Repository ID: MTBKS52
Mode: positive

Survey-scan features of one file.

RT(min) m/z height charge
16.06 597.602 2.0e1 -
16.06 507.262 1.5e1 -
16.06 751.515 1.3e1 -
16.07 522.495 4.4e1 -
16.07 688.665 2.5e1 -
16.07 250.175 2.2e1 -
16.07 112.515 2.0e1 -
16.08 632.601 4.6e1 -
16.08 312.307 3.1e1 -
16.08 615.552 3.0e1 -
16.08 583.579 2.6e1 -
16.08 145.950 2.1e1 -
16.08 506.473 1.8e1 -
16.08 646.620 4.8e1 -
16.08 510.491 3.9e1 -
16.08 380.335 2.4e1 -
16.08 429.321 2.0e1 -
16.08 445.303 1.8e1 -
16.09 550.525 6.0e1 -
16.09 672.619 3.5e1 -
16.09 656.610 2.4e1 -
16.09 544.479 2.1e1 -
16.10 610.613 5.5e1 -
16.10 595.599 3.2e1 -
16.10 626.549 1.8e1 -
16.10 724.657 1.7e1 -
16.10 142.990 1.6e1 -
16.11 554.559 5.9e1 -
16.11 678.666 4.3e1 -
16.11 927.220 2.3e1 -
16.11 407.326 2.0e1 -
16.12 607.588 3.7e1 -
16.13 658.616 5.0e1 -
16.13 586.518 2.9e1 -
16.13 599.496 2.0e1 -
16.13 336.313 1.8e1 -
16.13 702.513 1.7e1 -
16.13 112.081 1.7e1 -
16.13 518.455 1.6e1 -
16.13 632.608 5.5e1 -
16.13 636.629 5.3e1 -
16.13 143.959 4.5e1 -
16.13 621.604 4.1e1 -
16.13 540.546 4.0e1 -
16.13 635.606 3.7e1 -
16.13 663.655 3.6e1 -
16.13 565.541 3.5e1 -
16.13 572.489 3.3e1 -
16.13 357.259 2.7e1 -
16.13 102.126 2.2e1 -
16.13 391.282 1.6e1 -
16.13 138.976 1.1e1 -
16.14 591.544 4.7e1 -
16.14 574.512 4.4e1 -
16.14 612.522 2.2e1 -
16.14 653.668 1.9e1 -
16.14 748.730 1.3e1 -
16.15 674.632 4.3e1 -
16.15 510.503 3.3e1 -
16.15 747.574 2.0e1 -
16.15 689.657 1.8e1 -
16.15 103.952 1.5e1 -
16.16 595.583 4.5e1 -
16.17 508.470 3.3e1 -
16.17 537.503 3.2e1 -
16.17 140.994 3.0e1 -
16.17 672.630 2.9e1 -
16.17 569.576 2.9e1 -
16.17 186.980 2.0e1 -
16.17 665.435 1.7e1 -
16.17 545.473 1.5e1 -
16.18 184.983 4.3e1 -
16.18 617.560 3.5e1 -
16.18 556.566 3.1e1 -
16.18 645.602 3.0e1 -
16.18 520.468 3.0e1 -
16.18 714.677 2.5e1 -
16.18 682.621 2.4e1 -
16.18 529.419 2.1e1 -
16.18 734.739 1.7e1 -
16.18 583.439 1.3e1 -
16.19 554.547 5.7e1 -
16.19 609.597 4.7e1 -
16.19 633.598 4.0e1 -
16.19 623.600 3.9e1 -
16.19 625.647 1.7e1 -
16.19 593.565 5.3e1 -
16.19 406.328 5.2e1 -
16.19 577.529 4.6e1 -
16.19 512.521 2.8e1 -
16.19 273.170 1.8e1 -
16.19 100.011 1.5e1 -
16.19 327.248 1.1e1 -
16.20 567.548 4.6e1 -
16.20 644.603 4.4e1 -
16.20 678.676 3.9e1 -
16.20 523.498 3.3e1 -
16.20 611.626 2.4e1 -
16.20 639.653 2.2e1 -
16.20 438.376 1.4e1 -
